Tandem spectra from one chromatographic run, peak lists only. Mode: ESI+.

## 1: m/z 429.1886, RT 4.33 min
133.0648 (999), 119.0871 (116), 134.0682 (114)

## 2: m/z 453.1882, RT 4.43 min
453.1878 (999), 140.0702 (257), 413.2661 (107), 281.1053 (16), 414.2785 (15), 301.1463 (13), 319.1191 (10)

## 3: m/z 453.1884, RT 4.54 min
453.1876 (999), 413.2662 (166), 414.2704 (28), 319.1205 (23), 95.0868 (19), 301.1460 (19), 81.0713 (18), 140.0701 (16), 119.0868 (9), 187.1499 (8), 121.1023 (7), 109.1027 (7)

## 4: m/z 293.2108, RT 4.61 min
275.2002 (999), 293.2147 (959), 163.1117 (758), 95.0860 (745), 81.0705 (725), 93.0713 (519), 229.1949 (501), 107.0494 (488), 177.1298 (461), 121.1014 (453), 151.1120 (428), 99.0809 (425), 135.1186 (409), 208.0193 (392)

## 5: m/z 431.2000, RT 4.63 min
133.0648 (999), 119.0857 (178), 134.0698 (105), 135.0822 (61)

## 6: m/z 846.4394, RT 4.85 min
119.0857 (999), 437.1930 (283), 135.0804 (281), 415.2115 (200), 120.0891 (90), 416.2150 (58), 281.1428 (53), 438.1962 (44), 107.0858 (41)

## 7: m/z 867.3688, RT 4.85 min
453.1672 (999), 454.1708 (291), 437.1932 (210), 311.2573 (76), 438.1978 (64), 455.1778 (59)

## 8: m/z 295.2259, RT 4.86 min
277.2158 (999), 81.0704 (763), 133.0648 (720), 95.0859 (671), 109.1015 (469), 93.0703 (461), 107.0858 (459), 279.2314 (392), 121.1013 (371), 83.0861 (338), 135.1168 (312), 97.1016 (303), 125.0962 (302), 133.1029 (285)

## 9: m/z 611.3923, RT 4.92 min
91.0579 (999), 356.0704 (921), 355.0695 (898), 286.1546 (807), 86.0978 (762), 159.0916 (748), 213.1629 (695), 185.1647 (646), 299.0612 (628), 357.0676 (626), 285.0093 (548), 239.0945 (513), 399.2384 (473), 258.1598 (440)

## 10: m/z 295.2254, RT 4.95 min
81.0704 (999), 133.0649 (990), 277.2157 (983), 83.0861 (923), 95.0860 (861), 93.0703 (629), 109.1015 (521), 279.2314 (475), 107.0871 (459), 111.0807 (431), 135.1168 (429), 121.1013 (414), 133.1013 (365), 249.2211 (358)

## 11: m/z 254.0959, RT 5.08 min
254.0962 (999), 95.0860 (13), 144.1747 (13), 83.0860 (12), 81.0704 (12), 97.1016 (12), 121.1012 (12), 135.1167 (10), 219.2106 (10), 109.1027 (10), 149.1324 (9), 107.0858 (8), 237.2210 (7), 195.1381 (7)

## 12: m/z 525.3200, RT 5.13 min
525.3277 (999), 507.4156 (564), 289.1458 (306), 508.4177 (290), 153.0546 (211), 301.1064 (209), 195.0653 (174), 275.1618 (160), 184.0734 (132), 271.1289 (96), 107.0495 (95), 509.4117 (89), 171.0138 (82), 223.0597 (67)

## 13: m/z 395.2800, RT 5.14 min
379.3134 (999), 395.2770 (640), 175.0779 (141), 130.1590 (71), 121.0665 (65), 247.1323 (54)

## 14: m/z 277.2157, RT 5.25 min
93.0703 (999), 81.0704 (891), 179.1429 (850), 135.1168 (838), 95.0860 (771), 121.1013 (743), 107.0858 (738), 79.0548 (454), 149.0253 (425), 109.1015 (348), 99.0808 (347), 149.1344 (304), 105.0702 (277), 133.1012 (274)

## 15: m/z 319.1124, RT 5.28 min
302.1172 (999), 302.0804 (465), 303.1204 (265), 303.0836 (136), 287.0888 (64), 301.1845 (60), 301.1058 (55), 109.1014 (42), 95.0869 (41)

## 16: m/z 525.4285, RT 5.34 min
507.4158 (999), 508.4185 (522), 227.2003 (431), 509.4155 (193), 271.1291 (169), 171.0163 (155), 275.1616 (126), 184.0733 (111), 439.3174 (87), 510.3976 (68), 289.1413 (62), 89.0603 (54), 440.3186 (48), 273.1476 (48)

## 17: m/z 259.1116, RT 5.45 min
259.1115 (999), 245.1195 (95), 216.0930 (26), 231.1076 (21), 244.0879 (16), 131.0493 (13), 215.0887 (11), 246.1239 (9), 232.1163 (9), 231.1277 (7), 231.0829 (6), 217.1012 (5)

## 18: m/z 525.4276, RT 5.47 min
507.4158 (999), 508.4182 (527), 509.4043 (232), 271.1290 (152), 171.0138 (144), 89.0602 (143), 133.0860 (102), 510.3974 (93), 439.3163 (93), 85.1017 (48), 184.0735 (48)

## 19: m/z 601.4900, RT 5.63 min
229.0013 (999), 601.4866 (512), 214.9856 (428), 247.0118 (324), 213.0063 (318), 232.9962 (248), 230.0014 (170), 197.0117 (167), 198.9908 (123), 267.0895 (98), 281.1053 (87), 248.9897 (78), 230.9788 (75), 283.0836 (72)

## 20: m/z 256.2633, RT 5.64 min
88.0762 (999), 144.1746 (843), 102.0917 (593), 116.1072 (222), 85.1018 (111), 83.0869 (105), 95.0859 (91), 97.1027 (89), 145.1782 (85), 130.1243 (77), 109.1028 (62)

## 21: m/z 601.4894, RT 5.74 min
229.0012 (999), 601.4868 (586), 214.9856 (388), 247.0116 (306), 213.0064 (298), 232.9960 (220), 230.0016 (161), 197.0115 (151), 198.9908 (114), 281.1052 (99), 248.9902 (87), 230.9802 (84), 267.0894 (80), 283.0833 (67)

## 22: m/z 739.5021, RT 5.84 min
433.2977 (999), 229.0011 (767), 434.2994 (400), 214.9854 (280), 213.0061 (221), 247.0117 (210), 307.2115 (174), 281.1050 (148), 232.9962 (128), 197.0115 (125), 267.0895 (122), 230.0011 (120), 283.0840 (118), 171.0161 (111)

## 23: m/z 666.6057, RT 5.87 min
171.0137 (999), 155.0188 (218), 391.3053 (128), 153.0031 (106), 172.0164 (99), 643.5874 (90), 644.5885 (60), 392.3070 (42)

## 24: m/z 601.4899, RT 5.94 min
229.0012 (999), 601.4860 (673), 214.9855 (430), 247.0117 (323), 213.0063 (308), 232.9961 (231), 197.0115 (176), 230.0015 (155), 198.9909 (114), 267.0893 (108), 281.1050 (105), 248.9908 (82), 230.9799 (77), 215.9857 (70)

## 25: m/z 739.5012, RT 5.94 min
433.2979 (999), 229.0012 (636), 434.2999 (410), 214.9856 (241), 213.0063 (199), 247.0118 (185), 307.2115 (179), 281.1050 (162), 267.0895 (159), 232.9961 (121), 197.0145 (109), 297.0999 (98), 283.0896 (97), 435.2982 (96)

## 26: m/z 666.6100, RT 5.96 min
171.0138 (999), 155.0189 (205), 391.3053 (162), 153.0032 (116), 643.5869 (113), 172.0164 (98), 644.5889 (73), 392.3073 (55)

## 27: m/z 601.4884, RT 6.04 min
229.0012 (999), 601.4861 (579), 214.9855 (432), 247.0117 (309), 213.0063 (302), 232.9962 (225), 230.0013 (176), 197.0115 (164), 198.9908 (129), 281.1049 (96), 267.0895 (85), 248.9899 (81), 215.9854 (76), 230.9800 (72)

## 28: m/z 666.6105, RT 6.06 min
171.0138 (999), 155.0189 (199), 391.3054 (147), 153.0032 (108), 643.5875 (106), 172.0163 (101), 644.5894 (57), 392.3073 (54)

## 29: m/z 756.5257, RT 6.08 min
433.2981 (999), 229.0012 (448), 434.2994 (396), 307.2123 (188), 214.9853 (158), 281.1048 (137), 213.0065 (127), 267.0890 (123), 247.0117 (115), 299.0673 (98), 95.0860 (97), 435.3069 (91), 91.0581 (90), 283.0894 (85)

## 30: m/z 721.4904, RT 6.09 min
147.1199 (999), 91.0579 (760), 217.1981 (299), 105.0734 (287), 133.1043 (192), 93.0371 (177), 77.0423 (173), 231.2137 (132), 75.0267 (125), 83.0861 (96), 165.1329 (84), 129.1109 (83), 161.1353 (72), 148.1224 (71)

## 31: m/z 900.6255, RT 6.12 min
433.2982 (999), 229.0013 (765), 434.2994 (369), 147.1203 (271), 214.9856 (237), 213.0062 (223), 254.9622 (177), 325.0824 (175), 247.0117 (172), 579.3743 (170), 281.1106 (156), 240.9836 (129), 91.0579 (125), 254.9990 (123)

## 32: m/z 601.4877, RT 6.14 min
229.0012 (999), 601.4857 (497), 214.9855 (419), 247.0117 (314), 213.0063 (313), 232.9962 (214), 230.0013 (183), 197.0115 (175), 198.9909 (124), 281.1050 (99), 248.9900 (90), 267.0896 (84), 230.9800 (81), 215.9854 (69)

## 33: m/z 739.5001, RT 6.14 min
433.2981 (999), 229.0013 (640), 434.2997 (409), 214.9856 (286), 213.0064 (195), 247.0117 (186), 281.1050 (167), 307.2114 (167), 267.0895 (142), 232.9963 (134), 197.0114 (118), 230.0013 (112), 283.0835 (110), 171.0138 (102)

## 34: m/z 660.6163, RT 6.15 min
171.0138 (999), 643.5874 (322), 155.0189 (210), 391.3057 (181), 644.5893 (173), 153.0054 (149), 172.0164 (117), 645.5912 (65), 392.3073 (60), 89.0611 (44)

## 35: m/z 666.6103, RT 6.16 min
171.0138 (999), 155.0189 (211), 391.3054 (155), 153.0033 (111), 643.5872 (109), 172.0164 (102), 644.5895 (80), 392.3078 (55)

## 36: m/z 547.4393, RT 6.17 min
209.0477 (999), 210.0488 (212), 143.0161 (204), 547.4471 (203), 293.1407 (178), 81.0704 (161), 95.0870 (124), 89.0610 (119), 109.1027 (114), 107.0869 (104), 123.1185 (101), 97.1027 (86), 211.0484 (77), 119.0870 (76)

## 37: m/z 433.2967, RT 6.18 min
98.9845 (999), 229.0012 (921), 433.2988 (523), 214.9856 (377), 247.0116 (280), 213.0061 (277), 233.0001 (219), 267.0901 (182), 281.1056 (181), 197.0119 (179), 149.0235 (160), 230.0009 (156), 85.1026 (111), 198.9909 (109)

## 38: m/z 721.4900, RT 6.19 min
147.1199 (999), 91.0578 (580), 217.1982 (272), 105.0734 (236), 133.1043 (162), 77.0424 (137), 93.0371 (136), 231.2137 (118), 161.1355 (86), 75.0267 (85), 83.0861 (78), 148.1228 (78), 129.1110 (76), 119.0889 (72)

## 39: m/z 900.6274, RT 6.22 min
433.2981 (999), 229.0013 (533), 434.2997 (356), 147.1198 (163), 254.9625 (161), 214.9858 (156), 325.0829 (147), 247.0115 (135), 579.3749 (123), 267.0896 (118), 409.1711 (115), 281.1053 (115), 213.0060 (98), 91.0579 (94)

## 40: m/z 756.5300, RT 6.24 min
433.2978 (999), 434.2998 (393), 229.0013 (365), 307.2114 (144), 214.9860 (123), 247.0124 (120), 213.0068 (110), 281.1044 (102), 267.0894 (90), 435.3066 (73), 197.0144 (69), 297.1044 (67), 283.0892 (64), 509.3055 (62)

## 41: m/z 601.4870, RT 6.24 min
229.0012 (999), 601.4861 (487), 214.9855 (426), 247.0117 (307), 213.0063 (291), 232.9960 (222), 197.0115 (173), 230.0013 (169), 198.9909 (115), 267.0895 (93), 281.1050 (89), 248.9898 (88), 215.9854 (76), 230.9801 (73)

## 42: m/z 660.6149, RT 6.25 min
171.0138 (999), 643.5870 (299), 644.5897 (209), 155.0190 (199), 391.3054 (192), 153.0054 (150), 172.0165 (101), 392.3074 (67), 645.5869 (50), 407.3082 (42)

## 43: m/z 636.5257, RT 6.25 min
601.4855 (999), 229.0012 (882), 602.4888 (622), 214.9854 (392), 247.0118 (272), 213.0060 (222), 232.9962 (196), 603.4880 (186), 230.0020 (165), 197.0116 (144), 171.0140 (137), 267.0898 (107), 281.1103 (93), 95.0862 (89)

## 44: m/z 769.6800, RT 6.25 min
229.0012 (999), 769.6757 (558), 214.9855 (423), 247.0116 (346), 213.0065 (290), 232.9960 (216), 197.0117 (192), 230.0018 (161), 198.9913 (115), 248.9908 (84), 230.9833 (81), 215.9857 (72), 228.9799 (57), 433.3076 (50)

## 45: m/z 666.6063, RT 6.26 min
171.0138 (999), 155.0189 (210), 391.3054 (150), 643.5866 (113), 153.0032 (106), 172.0164 (105), 644.5897 (68), 392.3075 (53)

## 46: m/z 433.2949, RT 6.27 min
229.0013 (999), 98.9846 (984), 433.2988 (539), 214.9857 (425), 213.0065 (290), 247.0116 (274), 232.9961 (199), 267.0946 (197), 197.0116 (195), 230.0020 (185), 281.1058 (177), 149.0235 (126), 283.0889 (119), 198.9938 (106)

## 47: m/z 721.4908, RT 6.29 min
147.1199 (999), 91.0578 (845), 105.0734 (345), 217.1981 (279), 133.1043 (236), 93.0371 (210), 77.0423 (185), 83.0869 (116), 231.2140 (115), 75.0266 (97), 129.1110 (93), 119.0889 (90), 161.1377 (86), 148.1243 (75)

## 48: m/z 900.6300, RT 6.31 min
433.2980 (999), 229.0012 (497), 434.3001 (373), 147.1199 (190), 214.9863 (169), 254.9626 (148), 281.1049 (138), 325.0775 (133), 213.0070 (132), 247.0116 (120), 579.3750 (118), 267.0897 (113), 297.1008 (97), 283.0893 (96)

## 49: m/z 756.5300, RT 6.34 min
433.2982 (999), 229.0012 (477), 434.2999 (346), 307.2118 (153), 247.0115 (147), 213.0065 (142), 214.9892 (134), 281.1053 (115), 435.2971 (100), 267.0893 (98), 297.1050 (90), 197.0122 (87), 191.1796 (85), 283.0838 (81)

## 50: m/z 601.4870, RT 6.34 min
229.0012 (999), 601.4857 (537), 214.9855 (409), 247.0116 (305), 213.0063 (298), 232.9960 (216), 197.0115 (189), 230.0013 (185), 198.9908 (122), 267.0893 (93), 281.1048 (93), 248.9899 (90), 230.9799 (81), 215.9855 (69)

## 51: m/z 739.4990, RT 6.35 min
433.2980 (999), 229.0012 (675), 434.2998 (381), 214.9855 (319), 247.0117 (211), 213.0064 (210), 307.2115 (168), 281.1049 (159), 267.0896 (155), 232.9962 (146), 197.0115 (118), 230.0013 (116), 171.0137 (109), 283.0831 (104)

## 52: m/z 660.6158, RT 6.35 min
171.0138 (999), 643.5871 (294), 644.5899 (202), 155.0189 (196), 391.3057 (194), 153.0032 (142), 172.0163 (121), 645.5885 (60), 392.3077 (59), 173.0133 (53)

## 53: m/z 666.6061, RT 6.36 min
171.0138 (999), 155.0189 (204), 391.3052 (150), 153.0032 (110), 172.0163 (106), 643.5872 (105), 644.5895 (68), 392.3073 (51)

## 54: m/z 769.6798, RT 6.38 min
229.0011 (999), 769.6769 (647), 214.9855 (395), 247.0117 (332), 213.0062 (284), 232.9961 (221), 197.0115 (178), 230.0016 (151), 198.9906 (130), 248.9946 (80), 230.9799 (77), 433.2980 (73), 215.9854 (65), 228.9798 (63)

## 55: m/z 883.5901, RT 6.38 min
433.2980 (999), 229.0012 (665), 434.2998 (412), 254.9625 (279), 147.1199 (232), 214.9854 (231), 247.0112 (215), 213.0066 (198), 91.0579 (185), 325.0774 (184), 267.0944 (177), 409.1722 (151), 281.1049 (148), 254.9985 (145)

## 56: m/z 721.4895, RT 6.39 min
147.1198 (999), 91.0578 (701), 105.0734 (284), 217.1979 (280), 133.1042 (189), 93.0370 (184), 77.0423 (159), 231.2136 (149), 75.0267 (87), 165.1326 (82), 129.1094 (81), 83.0860 (79), 148.1241 (69), 79.0223 (68)

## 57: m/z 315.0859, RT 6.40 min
315.0858 (999), 300.0624 (551), 301.0657 (119), 149.0616 (43), 138.0567 (34), 300.0313 (33), 299.0595 (33), 187.1146 (29)

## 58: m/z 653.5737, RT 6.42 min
653.5718 (999), 171.0138 (878), 185.0295 (729), 155.0190 (193), 169.0369 (188), 407.3004 (177), 153.0054 (128), 167.0213 (101), 186.0326 (83), 95.0859 (56), 81.0712 (48)

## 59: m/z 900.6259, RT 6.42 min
433.2980 (999), 229.0012 (511), 434.3001 (393), 147.1198 (171), 325.0773 (165), 579.3760 (163), 214.9854 (161), 281.1057 (148), 213.0096 (131), 254.9667 (129), 267.0943 (124), 247.0120 (114), 409.1707 (109), 91.0580 (99)

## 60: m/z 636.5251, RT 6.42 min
601.4855 (999), 229.0013 (687), 602.4875 (629), 214.9855 (315), 395.3663 (256), 213.0065 (222), 413.3776 (179), 247.0161 (170), 603.4867 (165), 396.3712 (124), 197.0113 (122), 230.0049 (121), 171.0137 (94), 198.9908 (89)

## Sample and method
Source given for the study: Homo sapiens
MS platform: Q Exactive
Preparation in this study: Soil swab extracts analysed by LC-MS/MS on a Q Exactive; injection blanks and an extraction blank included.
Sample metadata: health: post rupture; setting: pine forest; time: 6 days since placement; treatment: corpse decomposition; material: soil beneath corpse left hip
Title: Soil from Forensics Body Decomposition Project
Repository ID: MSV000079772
